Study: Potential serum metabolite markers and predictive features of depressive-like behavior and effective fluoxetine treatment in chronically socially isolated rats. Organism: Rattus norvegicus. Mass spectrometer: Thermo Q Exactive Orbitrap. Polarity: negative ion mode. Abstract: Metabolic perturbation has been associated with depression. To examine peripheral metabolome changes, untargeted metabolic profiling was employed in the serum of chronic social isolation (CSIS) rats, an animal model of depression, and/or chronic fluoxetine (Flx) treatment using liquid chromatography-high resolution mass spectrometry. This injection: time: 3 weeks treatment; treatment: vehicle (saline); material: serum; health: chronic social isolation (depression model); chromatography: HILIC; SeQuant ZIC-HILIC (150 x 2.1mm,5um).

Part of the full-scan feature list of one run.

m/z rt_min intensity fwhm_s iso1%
175.073 12.74 2.2e5 13 -
157.063 12.74 2.0e5 10 -
210.066 12.74 2.0e5 13 -
133.015 12.74 1.8e5 13 -
237.084 12.74 1.7e5 10 -
243.968 12.74 1.2e5 116 -
114.057 12.74 1.1e5 13 -
264.120 12.74 9.6e4 13 -
232.047 12.74 9.4e4 17 -
221.013 12.74 8.5e4 17 -
89.047 12.74 7.2e4 30 -
89.016 12.74 6.1e4 43 -
112.053 12.74 3.3e4 80 -
99.927 12.74 3.0e4 90 -
144.031 12.74 2.1e4 80 -
77.016 12.74 1.6e4 50 -
129.040 12.74 1.6e4 50 -
169.088 12.74 8.5e3 20 -
131.088 12.79 2.0e5 10 -
310.063 12.79 1.6e5 17 -
71.014 12.79 1.4e5 40 -
286.102 12.79 8.1e4 17 -
171.948 12.79 7.4e4 17 -
259.066 12.79 5.9e4 17 -
138.032 12.79 4.7e4 37 -
129.021 12.79 3.8e4 37 -
148.992 12.79 3.6e4 20 -
234.044 12.79 3.3e4 17 -
361.023 12.79 3.2e4 16 -
258.050 12.79 2.9e4 13 -
540.330 12.79 2.8e4 116 -
187.043 12.79 2.7e4 17 -
187.943 12.79 2.5e4 13 -
152.003 12.79 2.4e4 13 -
134.001 12.79 2.2e4 83 -
267.072 12.79 1.9e4 60 -
124.042 12.79 1.5e4 113 -
165.032 12.79 1.5e4 66 -
201.958 12.79 1.4e4 40 -
802.563 12.79 1.1e4 23 -
253.057 12.79 1.1e4 40 -
167.046 12.79 1.0e4 30 -
110.001 12.79 9.3e3 83 -
215.010 12.79 9.3e3 70 -
129.937 12.79 7.8e3 70 -
61.988 12.84 2.8e5 27 -
286.060 12.84 1.6e5 20 9
354.089 12.84 1.7e4 17 -
115.022 12.84 1.1e4 23 -
89.035 12.90 4.8e4 30 -
139.053 12.90 9.2e3 13 -
155.953 12.90 9.1e3 60 -
89.048 12.96 7.0e4 33 -
632.205 12.96 6.7e4 20 -
225.000 12.96 6.1e4 77 -
277.054 12.96 1.7e4 30 -
160.023 12.96 1.4e4 57 -
833.376 12.96 1.2e4 17 -
136.053 12.96 7.5e3 50 -
401.215 13.01 3.2e5 17 18
129.057 13.01 2.4e5 40 -
145.063 13.01 1.7e5 17 -
303.131 13.01 1.5e5 13 -
269.088 13.01 1.3e5 47 -
282.036 13.01 1.1e5 10 -
549.166 13.01 5.6e4 13 -
178.073 13.01 4.7e4 13 -
280.028 13.01 2.8e4 86 -
154.949 13.01 2.2e4 103 -
387.115 13.01 1.6e4 20 -
354.046 13.01 9.5e3 24 -
80.917 13.01 9.4e3 67 -
164.048 13.01 7.9e3 153 -
160.063 13.01 7.6e3 13 -
91.029 13.07 2.5e5 40 -
233.078 13.07 2.4e5 17 -
296.086 13.07 1.7e5 13 -
220.008 13.07 5.4e4 67 -
364.074 13.07 4.7e4 13 -
255.060 13.07 3.2e4 13 -
266.088 13.07 2.7e4 24 -
256.094 13.07 2.4e4 13 -
325.113 13.07 2.0e4 13 -
250.018 13.07 1.8e4 70 -
293.049 13.07 1.6e4 90 -
500.049 13.07 1.1e4 17 -
173.958 13.07 8.4e3 50 -
123.021 13.07 7.6e3 53 -
138.032 13.12 3.3e4 13 -
218.964 13.12 2.4e4 70 -
89.007 13.12 1.7e4 66 -
177.013 13.12 1.4e4 57 -
132.068 13.12 1.3e4 50 -
192.989 13.12 7.5e3 53 -
197.023 13.12 7.3e3 27 -
132.869 13.18 3.6e5 24 -
126.937 13.18 3.3e5 40 -
86.000 13.18 2.2e5 33 -
131.047 13.18 9.3e4 13 -
129.977 13.18 8.2e4 67 -
89.002 13.18 5.5e4 13 -
236.078 13.18 3.2e4 13 -
122.001 13.18 1.7e4 133 -
178.881 13.18 1.7e4 93 -
240.947 13.18 1.4e4 27 -
244.968 13.18 1.1e4 83 -
132.076 13.18 9.5e3 34 -
529.754 13.18 9.2e3 30 -
332.922 13.18 8.8e3 20 -
174.003 13.24 4.1e5 63 3
101.025 13.24 3.0e5 60 -
129.057 13.24 2.6e5 40 -
73.971 13.24 1.0e5 722 -
66.010 13.24 8.0e4 50 -
146.984 13.24 6.5e4 63 -
172.959 13.24 5.4e4 67 -
293.081 13.24 4.8e4 20 -
292.987 13.24 3.3e4 60 -
360.974 13.24 3.2e4 50 -
112.983 13.24 3.0e4 57 -
312.130 13.24 2.9e4 37 -
309.130 13.24 2.2e4 17 -
428.961 13.24 2.1e4 53 -
306.919 13.24 1.7e4 30 -
238.950 13.24 1.7e4 103 -
265.104 13.24 1.7e4 17 -
452.922 13.24 1.6e4 57 -
336.141 13.24 1.4e4 27 -
126.906 13.24 1.3e4 57 -
170.945 13.24 1.3e4 57 -
217.030 13.24 1.2e4 50 -
496.949 13.24 1.2e4 40 -
232.925 13.24 1.0e4 50 -
135.021 13.24 9.3e3 67 -
306.999 13.24 8.7e3 47 -
166.052 13.24 8.1e3 57 -
541.334 13.24 7.7e3 86 -
202.084 13.29 3.7e4 10 -
262.989 13.29 3.4e4 77 -
112.984 13.29 2.9e4 27 -
205.083 13.29 2.6e4 13 -
645.802 13.29 2.1e4 20 -
157.038 13.29 1.4e4 27 -
142.983 13.29 1.4e4 33 -
238.932 13.29 1.4e4 60 -
123.010 13.29 1.2e4 232 -
77.015 13.29 1.0e4 23 -
234.023 13.29 9.6e3 60 -
588.331 13.29 8.5e3 40 -
258.075 13.29 8.0e3 27 -
227.067 13.29 7.3e3 27 -
89.022 13.35 3.2e5 47 -
275.032 13.35 2.2e5 10 -
129.021 13.35 3.4e4 27 -
185.013 13.35 2.3e4 123 -
162.895 13.35 1.8e4 60 -
139.005 13.35 1.3e4 126 -
296.008 13.35 1.2e4 13 -
208.935 13.35 1.2e4 57 -
94.982 13.35 8.6e3 43 -
61.988 13.40 3.7e5 40 -
128.934 13.40 2.0e5 40 -
239.035 13.40 9.2e4 13 -
314.019 13.40 4.2e4 20 -
242.052 13.40 1.7e4 60 -
802.560 13.40 8.7e3 23 -
325.184 13.40 7.1e3 30 -
696.327 13.46 8.1e4 13 92
241.131 13.46 4.7e4 13 -
89.016 13.46 4.3e4 17 -
666.322 13.46 3.0e4 13 -
260.089 13.46 2.6e4 17 -
147.042 13.46 2.5e4 13 -
286.177 13.46 1.9e4 17 -
269.025 13.46 1.1e4 53 -
326.903 13.46 9.9e3 57 -
235.954 13.46 7.6e3 53 -
580.279 13.52 1.6e5 23 52
648.200 13.52 6.0e4 20 27
188.987 13.52 3.6e4 17 -
148.981 13.52 2.4e4 63 -
324.924 13.52 9.5e3 33 -
405.000 13.52 8.9e3 40 -
139.053 13.52 8.4e3 30 -
350.945 13.52 8.0e3 40 -
89.039 13.57 9.1e3 37 -
132.869 13.63 3.7e5 37 -
630.803 13.63 2.8e5 17 61
91.030 13.63 2.1e5 13 -
307.115 13.63 4.9e4 13 -
197.964 13.63 3.1e4 67 -
641.793 13.63 1.7e4 13 -
121.945 13.63 1.6e4 43 -
191.995 13.63 9.3e3 57 -
213.911 13.63 8.7e3 50 -
162.021 13.63 8.3e3 86 -
178.844 13.63 7.9e3 33 -
146.967 13.68 2.4e5 50 -
775.362 13.68 1.6e5 16 88
110.987 13.68 2.3e4 30 -
